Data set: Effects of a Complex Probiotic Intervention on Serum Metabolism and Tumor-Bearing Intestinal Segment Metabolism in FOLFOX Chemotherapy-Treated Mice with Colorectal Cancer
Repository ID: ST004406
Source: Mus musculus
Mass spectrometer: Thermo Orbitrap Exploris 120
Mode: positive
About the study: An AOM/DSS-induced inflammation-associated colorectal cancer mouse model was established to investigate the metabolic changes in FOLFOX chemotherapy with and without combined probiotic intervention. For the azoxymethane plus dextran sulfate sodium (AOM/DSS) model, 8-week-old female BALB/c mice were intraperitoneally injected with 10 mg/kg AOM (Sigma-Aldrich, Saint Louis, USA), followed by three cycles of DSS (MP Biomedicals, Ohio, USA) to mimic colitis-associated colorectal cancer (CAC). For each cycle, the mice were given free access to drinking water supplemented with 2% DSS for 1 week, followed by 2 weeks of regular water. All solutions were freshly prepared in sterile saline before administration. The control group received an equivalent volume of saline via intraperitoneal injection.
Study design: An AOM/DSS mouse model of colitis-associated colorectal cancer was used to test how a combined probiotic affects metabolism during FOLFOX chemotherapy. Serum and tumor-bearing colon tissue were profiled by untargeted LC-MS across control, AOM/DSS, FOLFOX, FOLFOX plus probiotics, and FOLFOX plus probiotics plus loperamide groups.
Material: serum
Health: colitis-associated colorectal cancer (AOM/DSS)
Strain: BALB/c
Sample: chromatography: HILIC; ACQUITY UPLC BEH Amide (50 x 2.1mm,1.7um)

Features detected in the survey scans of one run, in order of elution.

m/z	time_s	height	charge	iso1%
319.165	147	1.0e6	-	-
83.060	147	7.8e5	-	-
345.134	147	4.5e5	1	20
184.073	147	3.9e5	-	-
146.118	147	3.8e5	-	-
263.175	147	1.6e5	-	-
238.093	147	1.5e5	-	-
100.112	147	1.4e5	-	-
344.151	147	9.8e4	-	-
603.293	148	2.0e6	-	-
638.330	148	1.8e6	-	-
643.285	148	1.1e6	-	-
97.076	148	3.3e5	-	-
362.161	148	2.6e5	1	23
263.102	148	2.1e5	-	-
259.069	148	2.0e5	-	-
645.301	148	2.0e5	-	-
288.253	148	1.3e5	-	-
217.107	148	9.6e4	-	-
185.092	148	9.4e4	-	-
386.199	148	8.8e4	-	-
477.275	148	8.3e4	-	-
160.097	148	7.3e4	-	-
94.065	148	7.0e4	-	-
478.198	148	6.0e4	-	-
200.081	148	5.8e4	-	-
276.049	148	5.4e4	-	-
133.043	148	5.1e4	-	-
221.092	148	5.1e4	-	-
165.102	148	4.8e4	-	-
304.212	148	1.5e6	-	-
266.139	148	6.0e5	-	-
90.091	148	3.3e5	-	-
204.123	148	1.9e5	-	-
363.291	148	1.7e5	-	-
170.129	148	1.5e5	-	-
364.177	148	1.5e5	-	-
118.123	148	6.9e4	-	-
412.209	148	6.2e4	-	-
250.118	148	5.9e4	-	-
141.139	148	5.9e4	-	-
372.238	149	3.6e5	-	-
301.212	149	2.5e5	-	-
153.063	149	2.3e5	-	-
144.102	149	1.3e5	-	-
328.212	149	5.6e4	-	-
168.074	149	5.5e4	-	-
337.274	150	9.4e5	-	-
597.303	150	7.7e5	-	-
152.079	150	2.1e5	-	-
187.048	150	1.1e5	-	-
120.102	150	7.1e4	-	-
225.207	150	6.7e4	-	-
169.037	150	6.7e4	-	-
203.022	150	5.0e4	-	-
311.208	150	4.9e4	-	-
132.102	151	2.5e6	1	7
343.155	151	2.5e5	-	-
300.180	151	1.1e5	-	-
280.162	151	7.2e4	-	-
659.258	152	2.2e6	1	28
227.086	152	1.4e6	-	-
191.085	152	1.4e6	1	16
243.060	152	1.2e6	-	-
627.293	152	7.5e5	-	-
302.196	152	6.5e5	1	15
681.241	152	5.6e5	-	-
665.268	152	5.4e5	-	-
645.301	152	5.1e5	-	-
662.330	152	3.4e5	-	-
107.049	152	2.6e5	-	-
237.098	152	2.0e5	-	-
349.166	152	1.8e5	-	-
188.082	152	1.8e5	-	-
335.074	152	1.7e5	-	-
136.062	152	1.5e5	-	-
130.050	152	1.3e5	-	-
166.097	152	1.2e5	-	-
142.086	152	1.0e5	-	-
198.124	152	8.8e4	-	-
216.123	152	8.8e4	-	-
344.139	152	8.3e4	-	-
141.077	152	7.8e4	-	-
183.113	152	6.9e4	-	-
138.077	152	6.8e4	-	-
207.076	152	6.6e4	-	-
170.092	152	6.1e4	-	-
187.071	152	5.6e4	-	-
215.093	152	5.6e4	-	-
249.160	152	4.9e4	-	-
361.274	153	1.7e6	1	26
70.065	153	1.6e6	1	6
583.324	153	1.6e6	-	-
220.108	153	1.5e6	1	11
113.071	153	1.1e6	1	5
244.154	153	7.5e5	1	11
563.336	153	7.4e5	-	-
127.098	153	5.2e5	-	-
203.081	153	4.7e5	1	11
122.081	153	4.4e5	-	-
